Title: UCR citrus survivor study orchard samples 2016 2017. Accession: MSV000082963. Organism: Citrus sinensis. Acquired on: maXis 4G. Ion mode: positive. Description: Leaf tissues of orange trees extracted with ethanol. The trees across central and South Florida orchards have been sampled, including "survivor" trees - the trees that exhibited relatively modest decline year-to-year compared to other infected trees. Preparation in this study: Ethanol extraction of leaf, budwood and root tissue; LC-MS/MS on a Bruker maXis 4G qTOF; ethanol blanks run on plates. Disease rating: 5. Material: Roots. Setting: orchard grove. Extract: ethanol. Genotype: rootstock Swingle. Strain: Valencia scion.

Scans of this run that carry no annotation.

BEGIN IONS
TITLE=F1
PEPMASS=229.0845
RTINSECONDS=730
229.0829 100
95.1173 12
177.9597 10
214.0650 10
131.0492 9
154.1398 9
169.0659 9
120.0808 8
215.1526 7
114.0924 7
187.0376 7
128.9606 6
159.0460 6
174.0853 6
211.0053 6
213.0103 6
164.0827 5
160.0861 5
END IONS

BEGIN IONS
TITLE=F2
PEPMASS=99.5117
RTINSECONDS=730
97.0100 100
88.0041 48
74.9376 14
END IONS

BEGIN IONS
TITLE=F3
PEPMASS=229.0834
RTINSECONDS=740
229.0827 100
175.0406 26
160.0285 15
119.9756 14
190.8934 11
131.0503 10
213.0429 10
187.0327 9
200.0427 9
172.0493 8
202.0504 8
133.0249 8
142.9805 8
164.9650 8
202.9984 8
214.0616 7
171.9859 7
215.0849 7
END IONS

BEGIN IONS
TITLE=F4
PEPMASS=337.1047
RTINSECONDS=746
337.1018 100
107.9668 11
228.9729 11
169.0858 8
188.1392 8
298.9160 8
80.9483 8
139.0851 8
272.8499 7
209.9100 7
264.8343 7
222.8910 7
307.8710 6
210.0917 6
293.0367 6
322.3139 5
261.9764 5
END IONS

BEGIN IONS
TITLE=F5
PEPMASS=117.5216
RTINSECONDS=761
104.9364 100
76.9339 78
75.9320 63
94.9392 63
END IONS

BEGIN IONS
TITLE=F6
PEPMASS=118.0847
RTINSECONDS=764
118.0858 100
76.9337 10
75.9378 8
104.9419 5
END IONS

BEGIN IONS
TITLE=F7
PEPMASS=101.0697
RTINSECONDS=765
101.0694 100
98.0050 5
88.9934 2
END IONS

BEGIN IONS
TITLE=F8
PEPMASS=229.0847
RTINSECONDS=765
229.0869 100
77.9407 22
187.0376 17
163.0527 16
175.0219 15
148.0500 15
146.0272 13
149.9672 13
175.0418 13
155.9724 12
182.1357 12
152.1017 12
163.9708 11
215.0659 11
199.0390 10
201.0470 10
202.8952 10
90.9751 10
END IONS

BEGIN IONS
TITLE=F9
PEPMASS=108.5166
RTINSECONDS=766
98.0147 100
97.0089 69
END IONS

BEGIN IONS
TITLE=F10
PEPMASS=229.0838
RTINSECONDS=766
229.0867 100
145.9580 18
186.9756 18
175.0196 13
200.9768 12
187.0419 11
188.1209 11
148.0870 11
192.0674 10
213.0533 10
214.0612 9
170.0717 8
169.0541 8
175.0408 8
183.9728 8
177.9446 7
183.0841 7
210.1555 7
END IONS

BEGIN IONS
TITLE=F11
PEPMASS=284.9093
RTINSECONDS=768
261.8936 100
279.9023 52
233.8994 48
238.8724 22
262.8866 18
192.8712 17
235.8835 14
228.8879 14
253.9055 14
281.8925 14
264.8913 13
210.8798 13
211.0199 12
283.2239 11
222.8702 11
146.1015 11
269.9189 10
211.8835 10
END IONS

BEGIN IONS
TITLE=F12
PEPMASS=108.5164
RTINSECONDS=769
108.5167 100
95.5105 39
86.5031 37
106.0103 33
97.0038 20
END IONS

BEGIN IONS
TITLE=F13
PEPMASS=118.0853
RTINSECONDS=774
118.0860 100
94.9408 11
END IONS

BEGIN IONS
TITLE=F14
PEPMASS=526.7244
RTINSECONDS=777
190.9003 100
208.9091 20
162.9075 17
191.9029 15
342.0204 12
184.8798 11
288.8300 11
283.8889 10
129.0511 10
402.7929 10
342.7558 9
484.9529 9
494.2581 9
320.7708 9
414.7332 9
80.9473 9
82.9455 9
285.8129 9
END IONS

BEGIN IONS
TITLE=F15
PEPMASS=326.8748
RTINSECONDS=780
261.8943 100
279.9058 73
238.8807 29
284.9126 28
235.8950 28
228.8866 21
314.6921 21
158.9650 20
233.8970 20
243.8857 20
271.0954 20
90.9757 18
246.8968 18
184.8895 15
216.0388 15
251.9123 15
211.0724 14
256.0792 14
END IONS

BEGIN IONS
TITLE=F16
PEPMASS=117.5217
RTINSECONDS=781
99.0879 100
104.9376 71
76.9311 49
END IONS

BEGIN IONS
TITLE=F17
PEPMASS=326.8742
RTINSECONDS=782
261.8942 100
233.8984 68
158.9604 50
279.9016 46
228.8924 37
262.8978 33
210.8843 28
238.8711 24
235.8953 23
285.1094 22
256.8898 21
116.9727 19
263.8878 18
243.8891 18
230.8887 16
265.9954 16
244.8877 16
227.0824 15
END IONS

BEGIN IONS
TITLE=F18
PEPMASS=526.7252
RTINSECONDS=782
190.9024 100
208.9092 50
267.1310 16
456.7933 14
524.3355 13
226.9240 13
188.9080 12
191.8949 12
513.9714 11
317.1198 10
210.9094 9
524.5242 9
280.8478 9
422.7754 9
184.8959 8
206.0385 8
285.8046 8
486.9557 8
END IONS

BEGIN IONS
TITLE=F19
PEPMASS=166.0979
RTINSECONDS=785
166.0985 100
124.0844 58
125.0789 19
119.0960 16
124.0354 9
99.0886 8
80.9452 8
115.9657 8
148.0835 8
164.1221 8
150.0603 7
149.0677 7
126.0959 4
END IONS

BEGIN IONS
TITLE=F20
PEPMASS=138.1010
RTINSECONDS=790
138.1023 100
116.9664 19
80.9498 10
110.0662 8
98.0966 7
98.0797 7
95.0191 6
END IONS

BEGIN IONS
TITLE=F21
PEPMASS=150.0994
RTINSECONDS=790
110.0861 100
123.0911 82
106.0668 76
97.0229 69
134.0613 69
80.9474 53
END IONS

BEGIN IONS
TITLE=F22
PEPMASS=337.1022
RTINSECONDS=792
337.1024 100
335.2273 22
138.0477 15
335.3203 13
146.9153 13
329.9688 12
135.1153 11
180.9151 11
311.8911 11
208.9012 10
335.1909 10
123.0522 9
257.1400 9
308.1064 8
126.0785 8
145.0599 8
205.0024 8
191.0765 7
END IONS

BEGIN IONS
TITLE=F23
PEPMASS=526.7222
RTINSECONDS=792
190.9004 100
208.9094 29
191.8997 15
286.8374 11
258.9218 10
175.0448 9
361.0560 9
236.9456 9
259.1409 9
330.8811 8
482.9881 8
506.9722 8
103.0753 8
184.8914 8
275.8622 8
303.8280 7
524.3317 7
206.8717 7
END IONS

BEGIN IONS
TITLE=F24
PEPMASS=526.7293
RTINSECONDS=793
190.9019 100
208.9102 46
191.8977 20
313.2602 17
489.0170 17
215.9017 16
210.9074 15
271.0371 15
184.8854 15
342.2273 14
206.9163 14
356.8820 14
412.9863 14
359.8036 13
525.0078 12
150.0193 11
188.9117 11
192.9050 11
END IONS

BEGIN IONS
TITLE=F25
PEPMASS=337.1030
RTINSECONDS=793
337.1039 100
158.9633 14
207.2115 11
296.8628 9
299.1243 9
107.9664 9
206.8780 8
280.1706 8
295.1598 8
321.0911 8
257.0512 8
290.8630 8
335.1548 8
200.0688 7
289.8549 7
334.0219 7
82.9489 7
324.7489 7
END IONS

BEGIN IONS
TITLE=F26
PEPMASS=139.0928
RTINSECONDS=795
139.0895 100
123.0775 32
116.9725 26
104.0551 19
97.0745 15
115.9644 12
82.9434 12
98.0325 11
96.0760 8
104.0137 8
END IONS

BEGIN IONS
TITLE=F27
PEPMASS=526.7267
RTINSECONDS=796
190.8981 100
208.9140 29
191.9010 15
80.9427 12
496.5422 11
296.9861 10
524.8616 10
252.8829 10
523.8206 10
188.9598 9
356.9581 8
358.1378 8
226.9225 8
188.9093 8
340.9829 7
208.8676 7
210.9068 7
330.8846 7
END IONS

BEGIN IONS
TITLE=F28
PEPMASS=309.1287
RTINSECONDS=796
309.1283 100
244.9223 13
87.0426 10
140.9756 10
82.9449 9
237.1129 8
258.9037 7
80.9467 7
126.1336 7
293.2770 7
168.0850 7
225.1153 6
266.0945 6
140.8992 6
177.0174 6
137.1308 5
307.1368 5
230.0860 4
END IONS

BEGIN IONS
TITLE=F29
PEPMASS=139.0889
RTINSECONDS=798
139.0922 100
99.0695 22
116.9724 19
98.0598 15
121.0752 13
END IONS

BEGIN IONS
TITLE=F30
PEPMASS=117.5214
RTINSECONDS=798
94.9421 100
76.9300 35
END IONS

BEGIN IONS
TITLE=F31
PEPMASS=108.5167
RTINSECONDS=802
98.0134 100
END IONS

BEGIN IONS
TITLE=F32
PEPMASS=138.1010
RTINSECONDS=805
138.1008 100
116.9975 9
119.0581 9
126.9657 9
112.0757 7
95.0585 6
116.9691 6
122.0942 6
97.0699 5
END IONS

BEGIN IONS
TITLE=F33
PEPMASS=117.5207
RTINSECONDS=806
105.9440 100
76.9324 93
76.9582 46
END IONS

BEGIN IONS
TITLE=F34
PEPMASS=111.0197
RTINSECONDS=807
97.0081 100
106.0120 54
88.0037 49
98.0066 17
83.0586 13
111.0201 12
109.0200 12
100.0144 11
101.0060 6
101.1025 4
99.9902 4
END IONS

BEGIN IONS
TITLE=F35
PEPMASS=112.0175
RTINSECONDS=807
97.0086 100
106.0143 52
88.0024 48
98.0064 40
89.0040 20
109.0183 13
90.9999 8
107.0098 8
110.0145 7
84.0447 6
101.0110 6
98.0318 6
100.0101 3
END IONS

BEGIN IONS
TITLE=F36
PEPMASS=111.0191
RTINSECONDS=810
97.0098 100
98.0051 44
106.0143 42
88.0024 38
111.0174 24
109.0199 21
100.0133 15
78.9988 14
108.0948 6
108.9268 6
89.0022 6
108.1146 6
106.9933 5
99.9389 4
END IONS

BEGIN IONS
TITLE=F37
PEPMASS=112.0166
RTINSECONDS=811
106.0142 100
97.0090 92
88.0033 50
107.0101 37
100.0128 32
98.0079 25
109.0169 18
110.0175 18
105.0299 11
89.0009 10
112.0173 9
108.9853 8
102.9477 6
99.0099 5
92.9462 4
END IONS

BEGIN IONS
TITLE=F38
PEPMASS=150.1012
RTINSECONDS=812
150.1029 100
124.0852 38
97.0674 35
118.9657 28
134.0706 27
108.0509 25
110.0818 25
80.9444 22
109.0767 22
118.0035 21
END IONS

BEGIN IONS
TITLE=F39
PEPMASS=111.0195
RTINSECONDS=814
97.0096 100
106.0141 58
98.0060 39
88.0055 25
100.0110 23
111.0183 21
109.0189 17
96.9909 13
99.0061 11
96.9198 11
89.0013 10
99.9469 8
END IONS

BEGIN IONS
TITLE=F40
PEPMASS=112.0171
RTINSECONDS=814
97.0083 100
106.0145 34
98.0062 29
88.0041 25
100.0120 22
107.0122 15
109.0177 15
110.0143 13
98.8625 9
95.0839 8
89.0001 7
100.9560 7
108.0113 7
90.0025 6
102.0077 6
86.0520 6
110.1282 4
END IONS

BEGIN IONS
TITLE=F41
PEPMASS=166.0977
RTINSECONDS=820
166.0982 100
124.0849 35
125.0821 25
80.9469 18
148.0838 13
137.1095 8
120.9859 8
149.0706 8
125.0292 7
150.0867 6
124.0610 4
END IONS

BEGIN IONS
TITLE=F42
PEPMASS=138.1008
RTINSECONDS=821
138.0999 100
96.0795 10
96.0455 10
120.0404 10
121.0588 8
110.0949 6
END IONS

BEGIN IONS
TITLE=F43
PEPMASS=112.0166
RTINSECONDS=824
97.0089 100
98.0075 34
106.0148 29
88.0039 21
100.0133 19
107.0124 17
89.0020 13
109.0203 13
112.0166 9
110.0789 8
109.8818 7
84.0424 6
110.0100 6
102.9548 5
78.9933 5
109.9393 3
END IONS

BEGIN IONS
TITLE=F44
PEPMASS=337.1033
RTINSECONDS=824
337.1071 100
162.9083 19
335.1516 12
335.1998 9
82.9453 8
217.9244 8
254.8407 8
315.0384 8
198.9974 7
334.7353 6
198.0838 6
227.1600 5
END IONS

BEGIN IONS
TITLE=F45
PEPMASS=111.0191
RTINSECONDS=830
97.0081 100
88.0032 82
106.0158 47
107.0090 26
98.0073 16
104.9737 10
111.0179 10
92.0491 9
82.0674 9
93.0436 8
105.9667 7
90.0025 5
END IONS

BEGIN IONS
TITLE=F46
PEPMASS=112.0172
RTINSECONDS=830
97.0093 100
106.0139 84
107.0116 43
98.0075 39
88.0040 36
109.0195 34
100.0121 8
110.0143 8
79.0008 7
86.0628 6
END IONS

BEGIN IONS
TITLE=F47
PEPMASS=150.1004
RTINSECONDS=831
150.0994 100
91.0560 10
124.0865 9
82.0572 8
110.0837 8
END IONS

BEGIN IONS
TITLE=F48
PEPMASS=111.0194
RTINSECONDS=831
88.0036 100
97.0110 63
106.0131 59
98.0060 31
109.0158 30
101.0076 17
108.9214 12
105.9951 12
86.0604 11
END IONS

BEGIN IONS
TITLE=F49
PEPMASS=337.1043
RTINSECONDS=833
337.1026 100
136.0808 16
335.1303 13
312.1357 13
232.8649 10
282.0701 10
190.8997 9
139.1519 9
291.1269 9
246.1390 8
277.0815 8
191.9081 7
226.9028 7
335.2029 6
213.0618 5
END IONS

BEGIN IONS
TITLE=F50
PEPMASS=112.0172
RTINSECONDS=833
106.0141 100
97.0104 82
88.0020 79
89.0011 55
98.0029 36
109.0223 27
107.0106 20
93.9979 15
110.0163 15
84.0792 13
100.0148 13
108.0035 12
88.9760 11
END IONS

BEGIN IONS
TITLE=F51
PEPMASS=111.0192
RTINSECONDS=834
88.0042 100
97.0110 93
106.0151 58
111.0195 46
109.0154 41
89.0046 23
102.9562 21
88.1234 19
101.0110 15
87.9775 14
87.9418 14
98.0049 14
100.0114 14
109.1219 7
END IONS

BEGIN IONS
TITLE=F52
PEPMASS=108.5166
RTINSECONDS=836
82.0641 100
93.0455 72
END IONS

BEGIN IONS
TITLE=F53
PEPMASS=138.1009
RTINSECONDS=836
138.1033 100
122.0556 9
119.0560 7
80.9459 6
123.0762 5
END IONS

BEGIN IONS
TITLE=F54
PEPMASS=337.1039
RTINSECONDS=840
337.0997 100
228.1529 12
170.9585 11
92.9797 10
321.3216 10
299.1383 10
165.0782 9
276.1266 9
166.1453 8
172.0680 8
266.8959 8
190.8971 7
200.9687 7
249.1152 7
90.9769 7
115.9637 7
107.9696 6
118.0573 6
END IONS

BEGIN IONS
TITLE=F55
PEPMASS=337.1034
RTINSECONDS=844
337.1069 100
335.2403 16
269.2327 14
335.2061 12
204.0721 11
158.9641 10
284.2405 10
188.9021 10
269.0146 10
162.9102 9
294.9319 9
163.1128 8
298.8879 8
208.8819 6
END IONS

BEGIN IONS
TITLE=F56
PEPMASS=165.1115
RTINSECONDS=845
165.1132 100
162.0406 30
83.0565 27
120.0754 19
124.0766 19
125.0795 16
148.0845 14
121.0254 12
122.0849 10
END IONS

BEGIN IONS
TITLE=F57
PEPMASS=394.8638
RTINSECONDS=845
226.9502 100
158.9626 93
90.9743 47
393.2115 18
80.9454 17
133.9729 15
193.1259 15
162.9997 13
230.8913 13
160.0329 12
228.0695 12
190.8981 12
129.0027 12
330.1263 11
187.1477 10
215.0198 10
300.8083 10
351.8326 10
END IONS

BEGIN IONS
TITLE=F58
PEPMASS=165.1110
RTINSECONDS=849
165.1118 100
124.0839 29
148.0855 11
121.0430 11
80.9465 9
90.0811 8
150.0806 7
122.0967 6
123.0943 6
107.0496 6
107.0839 6
149.0793 6
125.0820 6
83.0612 6
121.9614 6
123.0678 5
130.9718 5
147.0893 4
END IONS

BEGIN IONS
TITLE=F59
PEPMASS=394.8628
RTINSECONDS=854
158.9620 100
90.9759 50
226.9505 47
184.8919 18
393.2027 17
140.0506 12
107.9669 10
190.8966 10
347.7966 10
95.0879 9
291.0836 9
145.0775 8
225.0016 8
351.2837 8
354.9438 8
182.8635 8
225.8814 8
235.9077 8
END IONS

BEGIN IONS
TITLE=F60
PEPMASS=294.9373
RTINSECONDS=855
90.9756 100
158.9616 30
226.9503 16
254.2809 16
293.1492 13
254.9928 12
80.9465 11
226.9329 11
115.0749 10
192.0329 9
196.1132 9
229.9586 7
225.1022 7
249.9092 7
82.9449 7
247.9609 7
255.2849 5
END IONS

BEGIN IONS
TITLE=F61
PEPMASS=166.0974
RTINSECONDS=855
166.0997 100
124.0867 27
123.0635 9
109.0727 7
127.0834 7
125.0499 6
125.1052 6
83.0514 5
150.0741 5
135.0627 4
149.0839 4
END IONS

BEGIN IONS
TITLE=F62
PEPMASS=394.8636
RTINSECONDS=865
226.9500 100
90.9750 52
158.9659 42
190.9013 30
198.1528 11
96.9197 9
377.3247 9
326.9359 8
124.0872 8
176.9959 8
274.8815 8
287.0120 8
228.0799 7
318.8127 7
373.3102 7
295.1295 7
342.8096 7
356.1531 7
END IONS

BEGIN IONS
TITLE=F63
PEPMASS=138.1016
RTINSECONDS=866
138.0993 100
80.9465 5
83.0605 5
96.8972 4
END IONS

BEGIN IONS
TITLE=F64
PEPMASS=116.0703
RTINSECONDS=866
116.0695 100
115.0857 68
115.9629 11
END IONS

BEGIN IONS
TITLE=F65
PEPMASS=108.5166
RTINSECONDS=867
99.5127 100
108.5177 90
98.0005 79
END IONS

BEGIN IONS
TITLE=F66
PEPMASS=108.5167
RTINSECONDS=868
97.5164 100
END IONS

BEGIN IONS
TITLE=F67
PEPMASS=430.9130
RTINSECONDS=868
226.9496 100
158.9614 42
294.9353 19
292.9554 14
252.8719 11
90.9772 10
90.9497 10
296.8684 10
347.1765 9
362.8129 8
80.9475 8
82.9437 8
227.9570 8
362.9684 8
319.0099 8
177.1075 8
198.8600 8
299.8628 7
END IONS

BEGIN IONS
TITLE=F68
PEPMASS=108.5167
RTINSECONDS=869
98.0048 100
END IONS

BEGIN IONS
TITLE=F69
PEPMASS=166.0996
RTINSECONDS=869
166.0975 100
124.0852 37
125.0809 27
148.0928 16
149.0822 13
84.0418 9
111.0546 8
123.0898 5
83.0580 4
125.0528 4
80.9467 3
150.0850 3
END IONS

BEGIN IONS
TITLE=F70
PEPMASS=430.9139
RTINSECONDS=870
226.9489 100
90.9760 42
158.9612 33
362.9279 22
184.8864 21
294.9385 18
252.8740 13
228.9571 11
384.8921 10
227.9577 8
365.1016 8
107.9679 7
290.9561 7
320.8675 7
178.0578 6
428.2231 6
153.8347 6
182.8870 6
END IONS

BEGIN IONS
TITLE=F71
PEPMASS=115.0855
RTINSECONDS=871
115.0857 100
96.0789 10
85.0633 7
END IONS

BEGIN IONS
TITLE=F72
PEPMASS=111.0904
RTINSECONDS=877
111.0908 100
97.0094 16
106.0135 14
88.0036 11
98.0063 4
83.9972 2
83.0316 2
107.0121 2
109.0150 2
96.0586 1
93.0426 1
100.0098 1
84.0647 1
END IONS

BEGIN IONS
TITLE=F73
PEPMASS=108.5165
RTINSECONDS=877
98.0129 100
96.9981 28
80.0506 19
END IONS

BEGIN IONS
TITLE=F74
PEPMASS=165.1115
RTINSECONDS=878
165.1107 100
119.9740 11
123.0928 11
148.0879 7
83.0570 7
149.0807 7
125.1075 5
147.0901 5
120.9740 5
121.0854 5
138.9737 4
129.9712 4
END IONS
